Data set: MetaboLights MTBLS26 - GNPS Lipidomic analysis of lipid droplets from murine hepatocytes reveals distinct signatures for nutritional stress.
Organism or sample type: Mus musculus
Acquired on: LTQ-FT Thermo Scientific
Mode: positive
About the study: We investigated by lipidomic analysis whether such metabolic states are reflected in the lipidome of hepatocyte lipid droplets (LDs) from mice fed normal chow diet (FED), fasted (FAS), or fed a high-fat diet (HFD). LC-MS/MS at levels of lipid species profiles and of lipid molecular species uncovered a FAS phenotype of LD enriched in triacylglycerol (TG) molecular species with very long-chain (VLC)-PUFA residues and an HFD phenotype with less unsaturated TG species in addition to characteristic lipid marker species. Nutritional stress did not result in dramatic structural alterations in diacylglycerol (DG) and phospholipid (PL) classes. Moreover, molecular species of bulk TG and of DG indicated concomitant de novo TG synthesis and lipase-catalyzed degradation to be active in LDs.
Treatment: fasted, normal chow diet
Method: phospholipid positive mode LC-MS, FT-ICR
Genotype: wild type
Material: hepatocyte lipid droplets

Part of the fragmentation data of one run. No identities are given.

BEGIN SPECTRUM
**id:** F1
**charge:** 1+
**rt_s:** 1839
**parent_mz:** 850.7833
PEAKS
> 577.4411 ... 100
> 551.3825 ... 30
> 576.4633 ... 14
> 833.6474 ... 7
> 553.4644 ... 4
> 575.4500 ... 4
> 552.3679 ... 3
> 578.5706 ... 2
> 579.4248 ... 2
END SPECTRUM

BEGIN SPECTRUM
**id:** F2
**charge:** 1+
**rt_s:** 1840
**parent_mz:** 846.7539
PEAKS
> 573.5148 ... 100
> 575.5325 ... 68
> 549.3912 ... 64
> 829.8117 ... 43
> 547.5635 ... 19
> 811.5430 ... 18
> 601.5439 ... 15
> 829.2960 ... 14
> 800.2760 ... 6
> 615.5826 ... 6
> 577.5228 ... 4
> 249.1781 ... 3
> 571.5482 ... 3
> 731.3160 ... 2
END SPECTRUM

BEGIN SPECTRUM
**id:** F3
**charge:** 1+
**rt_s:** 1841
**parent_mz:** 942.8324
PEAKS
> 896.6368 ... 100
> 602.5387 ... 87
> 914.5830 ... 56
> 601.6086 ... 44
> 577.6863 ... 28
> 575.6615 ... 26
> 685.5392 ... 25
> 634.3257 ... 24
> 660.2734 ... 17
> 578.7227 ... 17
> 874.5444 ... 16
> 925.7813 ... 12
> 663.1398 ... 11
> 673.5089 ... 11
> 662.4050 ... 10
> 319.3172 ... 8
> 895.9545 ... 8
> 576.7742 ... 8
END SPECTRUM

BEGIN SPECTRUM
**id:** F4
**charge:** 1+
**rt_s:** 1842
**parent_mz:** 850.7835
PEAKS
> 577.4338 ... 100
> 551.4355 ... 36
> 576.4890 ... 23
> 575.5030 ... 9
> 552.4404 ... 7
> 833.5557 ... 6
> 550.4774 ... 4
> 553.4484 ... 4
> 578.4242 ... 3
> 579.4645 ... 3
> 549.3868 ... 3
END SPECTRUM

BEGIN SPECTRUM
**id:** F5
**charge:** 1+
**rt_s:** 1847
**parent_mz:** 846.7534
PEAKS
> 573.3980 ... 100
> 575.5163 ... 65
> 829.6476 ... 61
> 549.5312 ... 50
> 601.5861 ... 22
> 547.3655 ... 18
> 577.5217 ... 13
> 811.6420 ... 12
> 551.6949 ... 6
> 603.2442 ... 3
> 574.0133 ... 2
> 828.9977 ... 2
> 313.2437 ... 2
END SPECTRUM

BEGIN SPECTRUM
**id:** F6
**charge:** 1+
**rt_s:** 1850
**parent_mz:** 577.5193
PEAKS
> 265.1909 ... 100
> 239.0415 ... 32
> 313.2068 ... 26
> 247.2532 ... 26
> 321.2437 ... 17
> 320.2542 ... 16
> 149.0318 ... 14
> 134.9932 ... 13
> 503.4480 ... 11
> 319.1546 ... 9
> 151.0032 ... 9
> 163.0548 ... 9
> 264.1771 ... 8
> 263.1089 ... 8
> 165.0248 ... 8
> 314.2520 ... 6
> 136.9892 ... 6
> 502.4380 ... 6
END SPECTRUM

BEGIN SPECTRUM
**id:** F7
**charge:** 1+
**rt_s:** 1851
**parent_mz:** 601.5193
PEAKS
> 319.1940 ... 100
> 265.2031 ... 87
> 263.1425 ... 67
> 339.2299 ... 43
> 527.4295 ... 35
> 245.1737 ... 29
> 163.0510 ... 25
> 247.1769 ... 24
> 545.4188 ... 24
> 337.2873 ... 23
> 149.0142 ... 21
> 160.9848 ... 18
> 175.0024 ... 18
> 321.2419 ... 17
> 509.3941 ... 16
> 301.2019 ... 15
> 320.1899 ... 14
> 146.9789 ... 12
END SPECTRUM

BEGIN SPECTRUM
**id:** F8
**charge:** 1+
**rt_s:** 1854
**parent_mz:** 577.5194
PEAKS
> 265.1823 ... 100
> 239.0621 ... 29
> 313.2020 ... 24
> 247.1709 ... 23
> 321.2336 ... 16
> 503.4104 ... 16
> 149.0392 ... 13
> 134.9652 ... 12
> 320.1806 ... 10
> 150.9840 ... 9
> 163.0253 ... 9
> 319.1829 ... 8
> 165.0152 ... 8
> 264.1512 ... 6
> 177.1364 ... 6
> 137.0420 ... 6
> 263.1536 ... 5
> 221.1153 ... 4
END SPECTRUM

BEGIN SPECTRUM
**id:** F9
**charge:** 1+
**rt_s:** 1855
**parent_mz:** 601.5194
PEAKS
> 319.2027 ... 100
> 265.1363 ... 74
> 263.1402 ... 59
> 527.4674 ... 36
> 339.2346 ... 34
> 245.1041 ... 25
> 337.1891 ... 22
> 247.1866 ... 22
> 163.0222 ... 22
> 161.1091 ... 18
> 149.0130 ... 17
> 175.0637 ... 17
> 545.4944 ... 15
> 321.2685 ... 14
> 177.0651 ... 14
> 301.1960 ... 11
> 509.5296 ... 11
> 189.0960 ... 11
END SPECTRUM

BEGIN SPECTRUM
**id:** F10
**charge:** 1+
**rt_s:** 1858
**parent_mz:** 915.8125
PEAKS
> 575.3931 ... 100
> 898.7886 ... 81
> 869.6933 ... 77
> 618.5584 ... 41
> 551.4384 ... 40
> 615.4865 ... 34
> 602.3995 ... 34
> 616.4926 ... 33
> 659.4604 ... 27
> 887.6513 ... 25
> 577.4527 ... 21
> 617.6245 ... 17
> 601.5803 ... 17
> 897.6027 ... 12
> 869.0749 ... 11
> 617.1130 ... 10
> 856.4741 ... 10
> 600.4644 ... 8
END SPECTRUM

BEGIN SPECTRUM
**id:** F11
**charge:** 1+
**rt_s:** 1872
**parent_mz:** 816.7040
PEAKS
> 184.0767 ... 100
> 748.6645 ... 79
> 798.5909 ... 27
> 185.1577 ... 18
> 686.1050 ... 6
> 575.6544 ... 6
> 686.7267 ... 6
> 770.8157 ... 5
> 689.0091 ... 5
> 654.8638 ... 4
> 799.5877 ... 3
> 443.2253 ... 3
> 599.5916 ... 3
> 741.3218 ... 2
END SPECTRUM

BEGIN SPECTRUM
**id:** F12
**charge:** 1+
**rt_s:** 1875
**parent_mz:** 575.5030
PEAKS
> 319.1947 ... 100
> 313.1716 ... 65
> 263.2274 ... 46
> 339.3338 ... 32
> 245.2723 ... 32
> 265.2482 ... 26
> 506.8264 ... 24
> 149.1403 ... 20
> 501.5355 ... 20
> 163.1343 ... 20
> 237.1504 ... 19
> 175.1337 ... 18
> 239.0179 ... 16
> 135.1312 ... 15
> 556.8931 ... 13
> 301.2471 ... 13
> 311.3137 ... 13
> 177.1502 ... 11
END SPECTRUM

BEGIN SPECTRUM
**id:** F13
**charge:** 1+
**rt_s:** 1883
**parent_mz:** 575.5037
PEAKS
> 319.2165 ... 100
> 263.2441 ... 75
> 313.2108 ... 73
> 339.3725 ... 33
> 237.2270 ... 29
> 501.5089 ... 29
> 245.2121 ... 29
> 265.2616 ... 28
> 239.1455 ... 25
> 163.0757 ... 20
> 135.0951 ... 19
> 149.1038 ... 17
> 161.1046 ... 17
> 147.0881 ... 16
> 311.2719 ... 14
> 175.1683 ... 14
> 189.1085 ... 14
> 506.8948 ... 12
END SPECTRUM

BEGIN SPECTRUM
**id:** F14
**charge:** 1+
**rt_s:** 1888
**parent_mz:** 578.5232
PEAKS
> 265.1316 ... 100
> 266.2762 ... 79
> 248.2982 ... 28
> 239.0896 ... 25
> 313.3375 ... 23
> 240.1794 ... 21
> 314.1948 ... 18
> 321.3509 ... 16
> 135.0699 ... 15
> 504.4455 ... 15
> 151.0527 ... 15
> 149.1769 ... 11
> 165.1763 ... 9
> 221.0437 ... 8
> 163.0962 ... 7
> 150.0709 ... 7
> 414.9536 ... 7
> 478.8718 ... 6
END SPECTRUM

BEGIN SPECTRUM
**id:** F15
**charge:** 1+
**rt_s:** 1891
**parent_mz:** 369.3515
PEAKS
> 243.1458 ... 100
> 161.0383 ... 92
> 233.1285 ... 76
> 146.9982 ... 72
> 259.1599 ... 67
> 135.0183 ... 66
> 287.2091 ... 65
> 257.1374 ... 62
> 203.0702 ... 53
> 189.0376 ... 49
> 175.0429 ... 42
> 215.1010 ... 42
> 229.1077 ... 40
> 273.1861 ... 39
> 149.0390 ... 34
> 217.1229 ... 27
> 219.0706 ... 25
> 247.2592 ... 25
END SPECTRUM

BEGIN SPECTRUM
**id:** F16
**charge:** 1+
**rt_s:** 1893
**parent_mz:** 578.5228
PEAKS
> 265.2142 ... 100
> 266.2214 ... 73
> 240.1106 ... 29
> 239.1016 ... 25
> 314.3458 ... 25
> 313.3897 ... 25
> 504.5168 ... 22
> 248.3011 ... 21
> 531.9590 ... 21
> 247.1533 ... 20
> 151.0300 ... 13
> 135.1415 ... 13
> 149.1600 ... 11
> 355.9072 ... 10
> 322.3102 ... 10
> 448.8261 ... 10
> 321.3239 ... 10
> 221.0521 ... 7
END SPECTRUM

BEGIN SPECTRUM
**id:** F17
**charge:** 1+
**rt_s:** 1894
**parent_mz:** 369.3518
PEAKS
> 243.1104 ... 100
> 233.1167 ... 66
> 161.1118 ... 63
> 135.0264 ... 53
> 147.0210 ... 49
> 257.1493 ... 48
> 287.2003 ... 47
> 203.0895 ... 45
> 259.1799 ... 43
> 189.1265 ... 37
> 215.0767 ... 31
> 273.1630 ... 29
> 175.0232 ... 29
> 229.1331 ... 28
> 149.0352 ... 27
> 219.0980 ... 23
> 247.2214 ... 23
> 217.1791 ... 21
END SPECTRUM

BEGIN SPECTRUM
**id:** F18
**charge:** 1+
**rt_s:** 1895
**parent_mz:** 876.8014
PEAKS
> 577.4319 ... 100
> 603.4467 ... 65
> 859.4650 ... 25
> 602.4479 ... 6
> 575.4236 ... 4
> 576.7156 ... 4
> 746.9035 ... 3
> 853.1766 ... 3
> 576.2012 ... 3
> 605.5033 ... 2
> 808.6729 ... 2
END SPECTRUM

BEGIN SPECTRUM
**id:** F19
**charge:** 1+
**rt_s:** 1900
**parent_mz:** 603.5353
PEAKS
> 265.1954 ... 100
> 339.2235 ... 36
> 247.2169 ... 28
> 529.5231 ... 18
> 321.2490 ... 16
> 558.8759 ... 15
> 488.8353 ... 12
> 319.3379 ... 11
> 557.0149 ... 9
> 163.1330 ... 8
> 149.0647 ... 8
> 341.3087 ... 8
> 303.3265 ... 7
> 205.0748 ... 7
> 440.8801 ... 7
> 547.5715 ... 7
> 580.3027 ... 6
> 585.5292 ... 6
END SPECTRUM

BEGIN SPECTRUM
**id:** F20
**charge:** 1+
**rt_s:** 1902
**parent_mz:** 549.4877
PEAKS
> 237.2338 ... 100
> 313.2068 ... 82
> 386.9082 ... 49
> 265.2220 ... 38
> 239.1612 ... 38
> 400.8203 ... 31
> 488.8518 ... 24
> 219.1541 ... 23
> 475.5161 ... 22
> 137.1192 ... 20
> 372.8997 ... 16
> 531.3939 ... 16
> 285.2954 ... 13
> 221.0122 ... 12
> 135.0648 ... 12
> 502.8753 ... 12
> 149.0542 ... 11
> 293.2545 ... 11
END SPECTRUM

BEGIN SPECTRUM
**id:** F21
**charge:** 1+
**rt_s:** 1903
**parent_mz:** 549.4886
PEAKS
> 237.1002 ... 100
> 313.2558 ... 76
> 265.1823 ... 44
> 386.9781 ... 34
> 239.1773 ... 30
> 401.0156 ... 28
> 135.1195 ... 26
> 502.7384 ... 24
> 219.1704 ... 24
> 475.4727 ... 23
> 247.1777 ... 19
> 149.1654 ... 16
> 137.1214 ... 14
> 531.4484 ... 14
> 488.8547 ... 14
> 311.1900 ... 13
> 387.9071 ... 11
> 526.0535 ... 10
END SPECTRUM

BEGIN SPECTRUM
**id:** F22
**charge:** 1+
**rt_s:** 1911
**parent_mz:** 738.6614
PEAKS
> 465.3329 ... 100
> 577.4330 ... 68
> 439.2635 ... 66
> 721.4071 ... 14
> 467.4965 ... 5
> 549.5287 ... 3
> 595.0131 ... 3
> 722.8113 ... 3
END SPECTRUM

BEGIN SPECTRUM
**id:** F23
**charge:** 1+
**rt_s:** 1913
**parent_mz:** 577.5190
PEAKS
> 265.2060 ... 100
> 313.3108 ... 40
> 239.0346 ... 26
> 247.1871 ... 23
> 149.0178 ... 13
> 503.5568 ... 12
> 321.3166 ... 11
> 135.1040 ... 11
> 165.0912 ... 7
> 151.1201 ... 6
> 163.1916 ... 5
> 221.1236 ... 5
> 530.9742 ... 5
> 177.0826 ... 5
> 137.1631 ... 4
> 355.1552 ... 3
> 297.3515 ... 3
> 558.8421 ... 3
END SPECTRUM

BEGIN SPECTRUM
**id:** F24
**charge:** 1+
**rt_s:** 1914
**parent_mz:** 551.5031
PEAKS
> 239.1326 ... 100
> 482.8767 ... 25
> 504.8693 ... 19
> 137.0688 ... 17
> 532.8302 ... 11
> 295.3063 ... 10
> 505.8166 ... 10
> 393.0587 ... 9
> 420.8285 ... 7
> 527.8956 ... 6
> 401.0071 ... 5
> 337.8265 ... 5
> 266.2268 ... 5
> 238.0506 ... 4
> 534.3139 ... 4
> 257.2303 ... 4
> 471.3145 ... 3
> 468.8750 ... 3
END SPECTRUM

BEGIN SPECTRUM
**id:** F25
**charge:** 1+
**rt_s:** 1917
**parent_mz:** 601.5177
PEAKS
> 319.1739 ... 100
> 265.3053 ... 93
> 339.2446 ... 72
> 545.4909 ... 64
> 263.2084 ... 58
> 532.9863 ... 53
> 337.3754 ... 40
> 527.4675 ... 38
> 554.8733 ... 37
> 321.3372 ... 29
> 440.3687 ... 28
> 509.4989 ... 25
> 583.6479 ... 23
> 555.5872 ... 22
> 327.2799 ... 21
> 149.0823 ... 21
> 161.1210 ... 18
> 328.1968 ... 15
END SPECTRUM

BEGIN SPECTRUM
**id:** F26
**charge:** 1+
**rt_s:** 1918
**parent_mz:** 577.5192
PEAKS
> 265.1755 ... 100
> 239.0304 ... 30
> 247.2531 ... 30
> 313.2195 ... 29
> 321.3322 ... 19
> 134.9977 ... 12
> 221.0836 ... 11
> 503.5238 ... 11
> 149.0981 ... 10
> 163.1321 ... 9
> 165.1460 ... 8
> 151.0913 ... 6
> 177.1411 ... 5
> 320.2955 ... 5
> 319.2038 ... 5
> 559.1819 ... 4
> 137.0266 ... 4
> 502.6688 ... 4
END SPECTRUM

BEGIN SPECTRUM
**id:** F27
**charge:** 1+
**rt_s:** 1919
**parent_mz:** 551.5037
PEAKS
> 239.1519 ... 100
> 482.8974 ... 24
> 137.0938 ... 21
> 221.1359 ... 14
> 532.7720 ... 12
> 295.1742 ... 11
> 314.2425 ... 9
> 533.7687 ... 8
> 165.1365 ... 7
> 297.2063 ... 6
> 150.9216 ... 5
> 389.9241 ... 4
> 505.8207 ... 4
> 468.9539 ... 3
> 490.7751 ... 3
> 508.4061 ... 3
> 309.2239 ... 3
> 400.9642 ... 3
END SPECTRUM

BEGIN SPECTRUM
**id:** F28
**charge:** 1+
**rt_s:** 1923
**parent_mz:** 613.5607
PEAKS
> 357.1746 ... 100
> 578.4216 ... 86
> 596.4854 ... 80
> 358.0415 ... 71
> 340.3532 ... 68
> 339.3184 ... 66
> 313.1797 ... 64
> 544.8502 ... 61
> 356.1490 ... 55
> 566.9569 ... 55
> 595.5814 ... 49
> 314.2867 ... 39
> 354.9442 ... 39
> 567.9962 ... 33
> 545.9550 ... 27
> 424.4688 ... 20
> 221.0696 ... 18
> 342.3477 ... 16
END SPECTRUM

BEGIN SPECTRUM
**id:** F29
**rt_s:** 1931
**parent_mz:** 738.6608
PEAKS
> 465.3074 ... 100
> 577.4109 ... 77
> 439.2692 ... 70
> 721.4852 ... 7
> 467.2510 ... 7
> 670.8373 ... 2
END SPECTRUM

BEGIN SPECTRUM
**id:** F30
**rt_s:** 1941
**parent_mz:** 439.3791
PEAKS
> 126.9551 ... 100
> 239.0569 ... 98
> 109.0578 ... 50
> 122.9824 ... 34
> 421.2133 ... 22
> 393.1612 ... 19
> 370.8865 ... 19
> 137.0931 ... 15
> 155.0522 ... 10
> 341.3196 ... 10
> 313.3169 ... 9
> 111.0531 ... 9
> 221.2603 ... 6
> 257.2268 ... 5
> 161.0996 ... 5
> 381.1346 ... 5
> 139.0922 ... 5
> 379.0943 ... 4
END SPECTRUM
